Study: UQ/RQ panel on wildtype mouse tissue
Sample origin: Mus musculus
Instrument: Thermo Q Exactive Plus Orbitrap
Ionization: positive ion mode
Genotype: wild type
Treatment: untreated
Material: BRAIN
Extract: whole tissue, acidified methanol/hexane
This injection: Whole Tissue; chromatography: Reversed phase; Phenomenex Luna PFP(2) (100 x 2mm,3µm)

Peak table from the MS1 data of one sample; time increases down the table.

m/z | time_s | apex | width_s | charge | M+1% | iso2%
636.587 | 394 | 3.8e4 | 6 | - | - | -
751.523 | 394 | 2.1e4 | 51 | - | - | -
767.538 | 394 | 1.8e4 | 19 | - | - | -
903.753 | 395 | 3.1e4 | 8 | - | - | -
933.703 | 395 | 3.1e4 | 14 | - | - | -
828.701 | 395 | 2.2e4 | 11 | - | - | -
890.623 | 395 | 1.8e4 | 9 | - | - | -
751.536 | 395 | 1.7e4 | 6 | - | - | -
656.523 | 395 | 1.5e4 | 41 | - | - | -
673.524 | 395 | 1.5e4 | 55 | - | - | -
787.601 | 395 | 1.5e4 | 22 | - | - | -
935.724 | 396 | 4.3e4 | 84 | - | - | -
710.510 | 396 | 2.1e4 | 90 | - | - | -
931.680 | 396 | 1.9e4 | 12 | - | - | -
792.693 | 396 | 1.5e4 | 6 | - | - | -
882.671 | 397 | 2.5e4 | 10 | - | - | -
941.700 | 397 | 2.1e4 | 3 | - | - | -
834.672 | 397 | 1.9e4 | 14 | - | - | -
702.519 | 397 | 1.8e4 | 12 | 1 | 55 | -
645.507 | 397 | 1.9e4 | 53 | - | - | -
860.781 | 397 | 1.9e4 | 6 | 1 | 66 | 57
649.446 | 397 | 1.7e4 | 16 | - | - | -
732.565 | 397 | 1.7e4 | 6 | - | - | -
881.645 | 398 | 3.9e4 | 23 | - | - | -
636.598 | 398 | 3.7e4 | 7 | - | - | -
933.695 | 398 | 3.3e4 | 6 | - | - | -
865.686 | 398 | 2.3e4 | 10 | - | - | -
677.482 | 398 | 1.8e4 | 27 | - | - | -
788.897 | 398 | 1.6e4 | 33 | - | - | -
775.580 | 398 | 1.5e4 | 62 | - | - | -
791.556 | 398 | 1.5e4 | 14 | - | - | -
863.623 | 398 | 1.4e4 | 15 | - | - | -
907.678 | 399 | 4.6e4 | 28 | 1 | 63 | -
936.722 | 399 | 3.0e4 | 70 | - | - | -
618.629 | 399 | 2.5e4 | 41 | - | - | -
683.642 | 399 | 2.4e4 | 36 | - | - | -
604.608 | 399 | 2.4e4 | 13 | 1 | 47 | -
939.726 | 399 | 2.2e4 | 28 | - | - | -
810.557 | 399 | 1.7e4 | 4 | - | - | -
835.562 | 399 | 1.5e4 | 6 | - | - | -
814.686 | 399 | 1.9e4 | 10 | - | - | -
839.713 | 399 | 1.7e4 | 7 | - | - | -
856.681 | 399 | 1.6e4 | 9 | - | - | -
601.470 | 399 | 1.4e4 | 7 | - | - | -
855.687 | 400 | 1.5e4 | 6 | - | - | -
682.490 | 401 | 1.9e4 | 62 | - | - | -
857.676 | 401 | 1.5e4 | 7 | - | - | -
753.520 | 401 | 1.5e4 | 5 | 1 | 45 | -
750.519 | 402 | 2.6e4 | 145 | - | - | -
731.491 | 402 | 1.8e4 | 12 | - | - | -
889.648 | 402 | 1.8e4 | 9 | - | - | -
767.527 | 402 | 1.7e4 | 17 | - | - | -
698.659 | 402 | 4.5e4 | 29 | - | - | -
624.601 | 402 | 3.2e4 | 18 | 1 | 51 | -
829.696 | 402 | 1.9e4 | 3 | - | - | -
786.603 | 402 | 1.6e4 | 39 | - | - | -
762.559 | 402 | 1.5e4 | 34 | - | - | -
812.696 | 402 | 1.5e4 | 10 | - | - | -
682.636 | 403 | 5.2e4 | 34 | - | - | -
848.645 | 403 | 2.9e4 | 14 | - | - | -
695.637 | 403 | 2.1e4 | 40 | - | - | -
938.724 | 403 | 2.1e4 | 7 | - | - | -
941.710 | 403 | 1.8e4 | 7 | - | - | -
767.537 | 403 | 1.6e4 | 18 | - | - | -
830.661 | 403 | 1.5e4 | 11 | - | - | -
886.693 | 404 | 1.9e4 | 5 | - | - | -
934.731 | 404 | 1.7e4 | 5 | - | - | -
748.550 | 404 | 1.5e4 | 4 | - | - | -
946.728 | 404 | 1.5e4 | 3 | - | - | -
652.631 | 405 | 3.7e4 | 30 | 1 | 47 | -
848.638 | 405 | 2.2e4 | 7 | - | - | -
731.483 | 405 | 1.6e4 | 10 | - | - | -
950.828 | 405 | 3.6e4 | 7 | - | - | -
971.744 | 405 | 3.0e4 | 9 | 1 | 74 | 44
611.615 | 405 | 2.4e4 | 55 | - | - | -
955.771 | 405 | 2.4e4 | 6 | 1 | 71 | -
693.486 | 405 | 1.5e4 | 2 | - | - | -
877.723 | 406 | 1.9e4 | 11 | - | - | -
952.834 | 406 | 1.7e4 | 7 | - | - | -
689.534 | 406 | 1.4e4 | 6 | - | - | -
973.746 | 408 | 1.5e4 | 9 | - | - | -
610.612 | 408 | 5.3e4 | 41 | - | - | -
924.790 | 408 | 3.9e4 | 10 | - | - | -
898.754 | 408 | 3.5e4 | 9 | - | - | -
865.669 | 408 | 2.1e4 | 7 | - | - | -
928.853 | 408 | 2.0e4 | 5 | - | - | -
834.686 | 408 | 1.9e4 | 7 | - | - | -
617.469 | 408 | 1.5e4 | 17 | - | - | -
945.728 | 409 | 4.3e4 | 14 | - | - | -
947.744 | 409 | 3.8e4 | 16 | - | - | -
925.806 | 409 | 3.5e4 | 7 | - | - | -
918.699 | 409 | 3.3e4 | 23 | - | - | -
881.652 | 409 | 2.9e4 | 4 | - | - | -
946.719 | 409 | 2.7e4 | 7 | - | - | -
941.705 | 409 | 2.5e4 | 31 | - | - | -
930.762 | 409 | 1.9e4 | 9 | - | - | -
886.710 | 409 | 1.8e4 | 15 | - | - | -
949.739 | 409 | 1.7e4 | 4 | - | - | -
872.746 | 409 | 1.6e4 | 4 | - | - | -
963.716 | 410 | 3.3e4 | 9 | 1 | 82 | 83
926.823 | 410 | 2.6e4 | 9 | - | - | -
931.774 | 410 | 2.4e4 | 9 | - | - | -
746.556 | 410 | 1.7e4 | 27 | - | - | -
929.760 | 411 | 3.2e4 | 8 | - | - | -
601.517 | 411 | 2.4e4 | 10 | 1 | 36 | -
661.505 | 411 | 2.1e4 | 64 | - | - | -
704.519 | 411 | 1.8e4 | 122 | - | - | -
940.732 | 411 | 1.7e4 | 6 | - | - | -
647.467 | 411 | 1.7e4 | 35 | - | - | -
932.762 | 411 | 1.7e4 | 9 | - | - | -
643.517 | 411 | 1.6e4 | 73 | - | - | -
648.470 | 411 | 1.5e4 | 32 | - | - | -
939.713 | 412 | 3.1e4 | 7 | - | - | -
931.787 | 412 | 2.1e4 | 7 | - | - | -
732.556 | 412 | 2.0e4 | 50 | - | - | -
947.735 | 412 | 2.7e4 | 6 | - | - | -
721.501 | 412 | 1.5e4 | 22 | - | - | -
881.634 | 413 | 2.7e4 | 6 | - | - | -
738.537 | 413 | 2.0e4 | 9 | - | - | -
604.618 | 413 | 1.9e4 | 13 | - | - | -
882.750 | 413 | 1.7e4 | 4 | 2 | 76 | -
651.445 | 413 | 1.5e4 | 8 | - | - | -
814.665 | 413 | 1.5e4 | 3 | - | - | -
915.688 | 414 | 2.7e4 | 34 | - | - | -
940.716 | 414 | 2.3e4 | 4 | - | - | -
788.622 | 414 | 2.3e4 | 25 | - | - | -
669.423 | 414 | 2.0e4 | 77 | - | - | -
903.812 | 414 | 1.8e4 | 4 | - | - | -
887.709 | 414 | 1.6e4 | 11 | - | - | -
938.710 | 415 | 4.2e4 | 14 | - | - | -
948.738 | 415 | 2.2e4 | 14 | - | - | -
926.806 | 415 | 1.5e4 | 14 | - | - | -
874.264 | 415 | 2.6e4 | 9 | 1 | 75 | 85
685.425 | 416 | 5.3e4 | 6 | - | - | -
855.748 | 416 | 4.1e4 | 9 | - | - | -
850.805 | 416 | 3.2e4 | 6 | - | - | -
877.798 | 416 | 1.6e4 | 4 | - | - | -
853.170 | 416 | 3.9e4 | 9 | - | - | -
834.683 | 416 | 2.1e4 | 34 | - | - | -
744.584 | 416 | 1.9e4 | 46 | - | - | -
912.711 | 417 | 4.7e4 | 14 | - | - | -
885.696 | 417 | 4.2e4 | 52 | - | - | -
822.769 | 417 | 3.9e4 | 9 | 1 | 59 | -
854.170 | 417 | 3.9e4 | 7 | 1 | 78 | 51
933.694 | 417 | 3.8e4 | 33 | 1 | 33 | -
915.701 | 417 | 3.1e4 | 10 | - | - | -
884.687 | 417 | 3.0e4 | 73 | - | - | -
914.733 | 417 | 2.4e4 | 12 | - | - | -
927.699 | 417 | 2.1e4 | 11 | - | - | -
689.528 | 417 | 1.7e4 | 39 | - | - | -
835.561 | 417 | 1.6e4 | 7 | - | - | -
841.680 | 417 | 1.6e4 | 19 | - | - | -
797.544 | 417 | 1.5e4 | 9 | - | - | -
753.513 | 418 | 1.7e4 | 52 | 1 | 48 | -
796.526 | 418 | 1.5e4 | 16 | - | - | -
677.487 | 418 | 1.6e4 | 10 | - | - | -
633.452 | 418 | 1.4e4 | 10 | - | - | -
811.707 | 419 | 1.6e4 | 12 | - | - | -
865.676 | 420 | 2.3e4 | 10 | - | - | -
633.644 | 420 | 1.9e4 | 34 | - | - | -
887.704 | 420 | 1.8e4 | 16 | - | - | -
702.535 | 421 | 1.8e4 | 41 | - | - | -
639.604 | 421 | 1.6e4 | 11 | - | - | -
915.687 | 421 | 2.3e4 | 11 | - | - | -
810.542 | 421 | 2.1e4 | 34 | - | - | -
601.466 | 421 | 1.6e4 | 6 | - | - | -
830.647 | 421 | 1.6e4 | 18 | - | - | -
801.712 | 421 | 1.5e4 | 4 | - | - | -
939.727 | 423 | 2.3e4 | 17 | - | - | -
704.519 | 423 | 1.8e4 | 15 | - | - | -
810.559 | 424 | 1.6e4 | 6 | - | - | -
693.474 | 424 | 1.5e4 | 20 | - | - | -
879.601 | 424 | 1.9e4 | 4 | - | - | -
601.476 | 424 | 1.7e4 | 15 | - | - | -
649.442 | 426 | 1.9e4 | 17 | - | - | -
849.647 | 426 | 1.5e4 | 33 | - | - | -
751.534 | 426 | 1.6e4 | 7 | - | - | -
617.471 | 427 | 1.6e4 | 16 | - | - | -
811.708 | 428 | 1.7e4 | 18 | - | - | -
746.563 | 428 | 1.5e4 | 12 | - | - | -
850.664 | 429 | 2.7e4 | 21 | - | - | -
918.699 | 429 | 2.2e4 | 6 | - | - | -
788.630 | 429 | 1.6e4 | 12 | - | - | -
927.693 | 429 | 1.6e4 | 4 | - | - | -
731.484 | 430 | 1.6e4 | 13 | - | - | -
767.539 | 431 | 1.7e4 | 2 | - | - | -
796.529 | 431 | 1.5e4 | 7 | - | - | -
883.685 | 432 | 4.3e4 | 14 | - | - | -
886.705 | 432 | 2.1e4 | 41 | - | - | -
702.414 | 432 | 2.0e4 | 17 | 1 | 36 | -
969.714 | 432 | 1.5e4 | 12 | - | - | -
945.716 | 433 | 1.5e4 | 10 | - | - | -
853.728 | 433 | 1.5e4 | 12 | 1 | 54 | -
638.616 | 434 | 3.3e4 | 35 | - | - | -
857.679 | 434 | 1.7e4 | 5 | 1 | 65 | -
633.643 | 434 | 1.7e4 | 20 | - | - | -
866.682 | 434 | 1.6e4 | 18 | - | - | -
626.667 | 435 | 4.0e4 | 25 | 1 | 54 | -
601.467 | 435 | 1.6e4 | 14 | - | - | -
841.694 | 437 | 1.9e4 | 4 | - | - | -
879.610 | 438 | 1.9e4 | 7 | - | - | -
788.617 | 438 | 1.8e4 | 18 | 1 | 58 | -
629.502 | 439 | 1.6e4 | 29 | - | - | -
889.663 | 439 | 2.0e4 | 33 | - | - | -
726.457 | 439 | 2.0e4 | 34 | - | - | -
748.551 | 440 | 1.8e4 | 44 | - | - | -
751.524 | 440 | 1.8e4 | 14 | - | - | -
865.669 | 442 | 2.3e4 | 22 | - | - | -
841.682 | 442 | 1.8e4 | 17 | - | - | -
912.729 | 443 | 3.0e4 | 35 | - | - | -
871.726 | 443 | 2.8e4 | 8 | - | - | -
949.768 | 443 | 2.7e4 | 6 | 1 | 66 | -
788.625 | 443 | 2.0e4 | 5 | - | - | -
850.662 | 443 | 1.6e4 | 9 | - | - | -
704.519 | 444 | 1.8e4 | 24 | - | - | -
656.527 | 444 | 1.7e4 | 43 | - | - | -
731.487 | 444 | 1.6e4 | 5 | - | - | -
689.527 | 444 | 1.6e4 | 29 | - | - | -
677.477 | 445 | 2.4e4 | 15 | - | - | -
710.512 | 445 | 2.1e4 | 51 | - | - | -
992.748 | 445 | 1.6e4 | 12 | - | - | -
942.728 | 445 | 1.6e4 | 6 | - | - | -
967.734 | 446 | 2.8e4 | 5 | - | - | -
884.676 | 446 | 2.7e4 | 5 | - | - | -
965.724 | 446 | 2.7e4 | 12 | - | - | -
966.732 | 446 | 2.6e4 | 14 | - | - | -
879.643 | 446 | 2.1e4 | 4 | - | - | -
690.525 | 446 | 1.8e4 | 49 | - | - | -
649.449 | 446 | 1.7e4 | 12 | - | - | -
639.615 | 446 | 1.6e4 | 15 | - | - | -
883.764 | 447 | 3.6e4 | 7 | - | - | -
762.566 | 447 | 1.5e4 | 6 | - | - | -
949.757 | 448 | 2.0e4 | 3 | - | - | -
834.680 | 448 | 1.5e4 | 4 | - | - | -
967.724 | 448 | 2.3e4 | 14 | - | - | -
933.674 | 448 | 2.1e4 | 3 | - | - | -
926.751 | 448 | 1.9e4 | 7 | - | - | -
850.647 | 448 | 1.5e4 | 4 | - | - | -
939.721 | 449 | 3.9e4 | 17 | 1 | 79 | 86
651.452 | 449 | 2.0e4 | 15 | - | - | -
927.710 | 449 | 1.7e4 | 7 | - | - | -
652.450 | 449 | 1.5e4 | 13 | - | - | -
647.470 | 449 | 1.5e4 | 20 | - | - | -
914.737 | 450 | 1.8e4 | 20 | - | - | -
878.830 | 451 | 2.8e4 | 14 | - | - | -
786.602 | 451 | 1.6e4 | 29 | - | - | -
617.469 | 451 | 1.5e4 | 38 | - | - | -
810.544 | 452 | 1.9e4 | 6 | - | - | -
649.453 | 452 | 1.7e4 | 6 | - | - | -
767.529 | 452 | 1.6e4 | 26 | - | - | -
677.481 | 453 | 1.9e4 | 16 | - | - | -
738.531 | 453 | 1.5e4 | 8 | - | - | -
661.503 | 453 | 2.0e4 | 59 | - | - | -
796.526 | 453 | 1.5e4 | 4 | - | - | -
850.800 | 455 | 5.7e4 | 9 | 1 | 58 | 16
913.723 | 455 | 3.7e4 | 34 | 1 | 63 | -
649.444 | 455 | 2.0e4 | 31 | 1 | 38 | -
751.533 | 455 | 1.8e4 | 23 | - | - | -
902.844 | 455 | 1.8e4 | 3 | - | - | -
648.471 | 455 | 1.5e4 | 33 | - | - | -
866.672 | 455 | 1.6e4 | 6 | - | - | -
731.498 | 455 | 1.5e4 | 6 | - | - | -
907.659 | 456 | 3.2e4 | 8 | - | - | -
666.463 | 456 | 1.6e4 | 71 | - | - | -
767.540 | 456 | 1.5e4 | 10 | - | - | -
702.534 | 456 | 1.9e4 | 42 | 1 | 58 | -
673.532 | 458 | 1.5e4 | 36 | - | - | -
934.610 | 458 | 1.9e4 | 13 | - | - | -
829.739 | 460 | 2.4e4 | 7 | - | - | -
914.733 | 460 | 2.0e4 | 6 | - | - | -
702.523 | 460 | 1.6e4 | 6 | - | - | -
729.418 | 461 | 2.2e4 | 12 | - | - | -
625.396 | 461 | 1.7e4 | 4 | - | - | -
774.582 | 461 | 1.5e4 | 6 | - | - | -
863.622 | 461 | 1.5e4 | 14 | - | - | -
640.592 | 461 | 3.6e4 | 88 | 1 | 48 | -
933.691 | 461 | 3.2e4 | 16 | - | - | -
845.717 | 461 | 2.2e4 | 10 | - | - | -
611.602 | 461 | 2.1e4 | 3 | - | - | -
931.683 | 461 | 2.1e4 | 35 | - | - | -
934.602 | 461 | 1.7e4 | 7 | - | - | -
870.717 | 462 | 3.1e4 | 86 | - | - | -
915.694 | 462 | 2.9e4 | 41 | - | - | -
729.409 | 462 | 2.3e4 | 16 | - | - | -
841.677 | 462 | 2.1e4 | 25 | - | - | -
945.729 | 462 | 1.8e4 | 31 | 1 | 61 | -
645.509 | 462 | 1.7e4 | 48 | - | - | -
927.710 | 462 | 1.7e4 | 4 | - | - | -
879.617 | 463 | 2.8e4 | 34 | - | - | -
638.603 | 464 | 4.3e4 | 14 | 1 | 46 | -
872.752 | 464 | 1.6e4 | 6 | - | - | -
601.474 | 465 | 1.7e4 | 20 | - | - | -
905.631 | 465 | 1.5e4 | 9 | - | - | -
693.485 | 465 | 1.4e4 | 18 | - | - | -
811.706 | 466 | 1.8e4 | 14 | - | - | -
677.486 | 466 | 1.7e4 | 6 | - | - | -
934.573 | 466 | 2.0e4 | 2 | - | - | -
625.403 | 466 | 1.8e4 | 5 | - | - | -
889.674 | 468 | 1.5e4 | 7 | - | - | -
918.702 | 469 | 3.3e4 | 57 | - | - | -
941.703 | 469 | 2.5e4 | 4 | - | - | -
944.720 | 469 | 1.7e4 | 35 | - | - | -
866.680 | 469 | 1.7e4 | 14 | - | - | -
777.580 | 469 | 1.4e4 | 25 | - | - | -
934.605 | 469 | 2.3e4 | 15 | - | - | -
936.730 | 469 | 2.2e4 | 17 | - | - | -
899.757 | 469 | 1.8e4 | 5 | - | - | -
726.454 | 469 | 1.6e4 | 21 | - | - | -
882.650 | 469 | 1.5e4 | 10 | - | - | -
787.597 | 469 | 1.5e4 | 6 | - | - | -
834.685 | 470 | 2.1e4 | 25 | - | - | -
732.558 | 470 | 1.9e4 | 33 | - | - | -
906.846 | 471 | 2.1e4 | 5 | - | - | -
886.709 | 471 | 1.9e4 | 15 | - | - | -
726.464 | 471 | 1.6e4 | 11 | - | - | -
905.643 | 472 | 1.7e4 | 6 | - | - | -
878.835 | 472 | 1.6e4 | 7 | - | - | -
753.514 | 472 | 1.5e4 | 9 | 1 | 50 | -
732.550 | 472 | 1.6e4 | 5 | - | - | -
731.485 | 473 | 1.9e4 | 25 | - | - | -
925.741 | 473 | 1.7e4 | 4 | - | - | -
700.559 | 474 | 1.6e4 | 53 | - | - | -
601.470 | 475 | 1.6e4 | 9 | - | - | -
767.540 | 476 | 1.5e4 | 9 | - | - | -
906.848 | 477 | 2.7e4 | 6 | - | - | -
927.707 | 477 | 1.9e4 | 16 | - | - | -
880.621 | 477 | 1.9e4 | 21 | - | - | -
906.863 | 478 | 3.0e4 | 9 | 1 | 59 | -
935.707 | 479 | 3.5e4 | 7 | - | - | -
833.679 | 479 | 3.2e4 | 219 | 1 | 59 | -
938.729 | 479 | 2.8e4 | 56 | - | - | -
941.709 | 479 | 2.6e4 | 13 | 1 | 56 | 100
810.542 | 479 | 1.9e4 | 21 | - | - | -
889.663 | 479 | 1.9e4 | 32 | - | - | -
849.657 | 479 | 1.5e4 | 32 | - | - | -
819.600 | 479 | 1.5e4 | 9 | - | - | -
822.638 | 479 | 1.5e4 | 31 | - | - | -
866.681 | 479 | 1.8e4 | 7 | - | - | -
639.619 | 479 | 1.5e4 | 4 | - | - | -
753.513 | 479 | 1.5e4 | 10 | - | - | -
751.524 | 480 | 1.9e4 | 17 | - | - | -
786.610 | 480 | 1.6e4 | 2 | - | - | -
878.836 | 480 | 1.6e4 | 5 | - | - | -
796.527 | 480 | 1.4e4 | 9 | - | - | -
786.602 | 480 | 1.7e4 | 12 | - | - | -
619.437 | 480 | 1.5e4 | 22 | - | - | -
811.708 | 481 | 1.7e4 | 5 | - | - | -
649.451 | 481 | 1.7e4 | 2 | - | - | -
673.534 | 481 | 1.4e4 | 1 | - | - | -
601.476 | 481 | 1.5e4 | 5 | - | - | -
810.548 | 481 | 1.8e4 | 2 | - | - | -
918.696 | 482 | 2.5e4 | 1 | - | - | -
751.538 | 482 | 1.6e4 | 1 | - | - | -
710.515 | 482 | 1.5e4 | 4 | - | - | -
730.566 | 482 | 2.1e4 | 108 | - | - | -
774.586 | 482 | 1.8e4 | 29 | - | - | -
866.666 | 482 | 1.7e4 | 1 | - | - | -
849.654 | 482 | 1.6e4 | 15 | - | - | -
931.688 | 482 | 1.5e4 | 1 | - | - | -
850.669 | 483 | 1.9e4 | 54 | - | - | -
880.615 | 483 | 1.5e4 | 2 | - | - | -
931.682 | 483 | 2.2e4 | 14 | - | - | -
905.640 | 483 | 1.7e4 | 4 | 1 | 87 | -
601.464 | 483 | 1.7e4 | 1 | - | - | -
914.751 | 483 | 1.6e4 | 1 | - | - | -
841.690 | 483 | 1.5e4 | 1 | - | - | -
898.749 | 483 | 3.4e4 | 36 | - | - | -
884.685 | 483 | 2.8e4 | 46 | - | - | -
732.557 | 483 | 2.2e4 | 25 | - | - | -
882.659 | 483 | 1.6e4 | 2 | - | - | -
935.726 | 483 | 3.6e4 | 10 | - | - | -
729.409 | 483 | 1.8e4 | 5 | - | - | -
731.481 | 483 | 1.7e4 | 10 | - | - | -
872.743 | 483 | 1.6e4 | 12 | - | - | -
881.640 | 483 | 2.8e4 | 24 | - | - | -
943.715 | 483 | 2.5e4 | 5 | - | - | -
886.710 | 483 | 1.8e4 | 4 | - | - | -
686.545 | 484 | 1.9e4 | 17 | - | - | -
639.606 | 484 | 1.7e4 | 3 | - | - | -
601.466 | 484 | 1.6e4 | 4 | - | - | -
767.530 | 484 | 1.6e4 | 9 | - | - | -
697.656 | 484 | 2.2e4 | 35 | - | - | -
744.583 | 484 | 1.6e4 | 47 | - | - | -
727.460 | 484 | 2.0e4 | 98 | 1 | 34 | -
732.550 | 484 | 1.7e4 | 2 | 1 | 66 | -
811.707 | 484 | 1.7e4 | 2 | - | - | -
934.610 | 484 | 1.9e4 | 2 | - | - | -
796.527 | 484 | 1.6e4 | 3 | - | - | -
751.527 | 485 | 1.9e4 | 3 | - | - | -
931.692 | 485 | 1.6e4 | 1 | - | - | -
710.517 | 485 | 1.6e4 | 3 | - | - | -
693.491 | 485 | 1.5e4 | 2 | - | - | -
786.600 | 485 | 1.6e4 | 2 | - | - | -
689.533 | 485 | 1.5e4 | 2 | - | - | -
933.699 | 485 | 3.4e4 | 55 | 1 | 32 | -
941.715 | 485 | 2.1e4 | 3 | - | - | -
788.621 | 485 | 2.0e4 | 40 | - | - | -
810.543 | 485 | 1.9e4 | 8 | - | - | -
649.445 | 485 | 1.9e4 | 6 | 1 | 49 | -
944.720 | 485 | 1.8e4 | 5 | - | - | -
